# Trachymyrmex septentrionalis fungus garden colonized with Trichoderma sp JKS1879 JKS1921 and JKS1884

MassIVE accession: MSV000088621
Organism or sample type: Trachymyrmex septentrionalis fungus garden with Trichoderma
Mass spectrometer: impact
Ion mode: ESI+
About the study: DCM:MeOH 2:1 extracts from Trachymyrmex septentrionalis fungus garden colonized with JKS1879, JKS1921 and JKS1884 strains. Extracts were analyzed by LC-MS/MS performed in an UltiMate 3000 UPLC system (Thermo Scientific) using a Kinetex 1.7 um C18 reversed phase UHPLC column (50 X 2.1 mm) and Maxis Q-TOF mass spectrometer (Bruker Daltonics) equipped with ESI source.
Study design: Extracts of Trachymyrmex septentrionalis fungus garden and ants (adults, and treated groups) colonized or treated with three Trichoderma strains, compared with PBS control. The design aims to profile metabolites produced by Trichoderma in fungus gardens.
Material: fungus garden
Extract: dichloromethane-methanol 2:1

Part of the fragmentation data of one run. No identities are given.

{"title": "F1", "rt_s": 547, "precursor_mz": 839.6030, "mz": [109.1075, 133.1043, 195.1395, 277.2160, 527.3716, 545.3846, 546.3867, 821.5857, 822.6056, 839.5929], "abundance": [380, 311, 280, 1000, 302, 647, 336, 533, 273, 469]}

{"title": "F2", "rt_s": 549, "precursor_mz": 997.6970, "mz": [335.2167, 368.2515, 369.2582, 453.3058, 454.3088, 567.3476, 666.4216, 781.4889, 909.6101, 997.6921], "abundance": [294, 1000, 300, 914, 300, 266, 368, 339, 553, 302]}

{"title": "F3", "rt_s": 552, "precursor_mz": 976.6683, "mz": [270.2200, 286.2351, 368.2546, 453.3082, 454.3079, 567.3521, 568.3806, 666.4216, 751.4752, 974.5736], "abundance": [162, 172, 481, 1000, 272, 185, 233, 292, 513, 250]}

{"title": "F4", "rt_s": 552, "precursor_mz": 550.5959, "mz": [262.2567, 267.2714, 284.3290, 296.3304, 297.3446, 324.3567, 356.3880, 534.6068, 548.5872, 550.5908], "abundance": [29, 139, 42, 195, 27, 28, 102, 32, 40, 1000]}

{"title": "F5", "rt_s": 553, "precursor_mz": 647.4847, "mz": [207.1067, 211.0576, 263.1229, 286.1499, 304.1547, 313.2771, 347.1338, 519.3645, 520.3704, 645.4688], "abundance": [163, 138, 253, 192, 178, 216, 138, 1000, 176, 132]}

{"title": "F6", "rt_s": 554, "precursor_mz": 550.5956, "mz": [267.2688, 268.2703, 284.3292, 296.3302, 297.3276, 298.3384, 356.3899, 534.5905, 548.6034, 550.5931], "abundance": [95, 28, 49, 229, 31, 25, 91, 35, 55, 1000]}

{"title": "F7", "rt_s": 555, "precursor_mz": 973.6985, "mz": [181.0471, 281.1375, 355.1967, 368.2549, 440.2499, 629.3679, 885.6081, 886.6127, 887.6138, 973.6975], "abundance": [269, 272, 259, 232, 237, 333, 1000, 350, 269, 756]}

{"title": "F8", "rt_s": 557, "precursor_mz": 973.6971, "mz": [374.2071, 405.2234, 605.3647, 629.3651, 699.4481, 755.4672, 843.5689, 885.6105, 886.6147, 973.6960], "abundance": [300, 382, 586, 377, 308, 310, 392, 1000, 593, 979]}

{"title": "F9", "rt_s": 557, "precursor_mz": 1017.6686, "mz": [269.1859, 368.2529, 453.3070, 454.3079, 510.3239, 567.3470, 666.4174, 751.4708, 752.4755, 1015.6545], "abundance": [165, 535, 1000, 254, 171, 234, 359, 760, 354, 185]}

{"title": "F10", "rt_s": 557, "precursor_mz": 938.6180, "mz": [212.1661, 269.1865, 340.2610, 368.2536, 453.3060, 454.3075, 567.3483, 666.4167, 751.4740, 752.4728], "abundance": [156, 231, 151, 650, 1000, 315, 167, 286, 336, 180]}

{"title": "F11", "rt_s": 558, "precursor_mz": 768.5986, "mz": [236.1495, 474.3776, 475.3812, 512.3578, 640.4791, 641.4824, 734.5943, 735.5981, 750.5903, 751.5931], "abundance": [450, 1000, 267, 194, 888, 367, 688, 322, 787, 388]}

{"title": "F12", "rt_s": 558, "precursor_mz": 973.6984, "mz": [374.2070, 589.3396, 629.3641, 741.4560, 759.4948, 784.5122, 843.5634, 885.6063, 886.6077, 973.6978], "abundance": [358, 356, 575, 565, 283, 295, 328, 725, 520, 1000]}
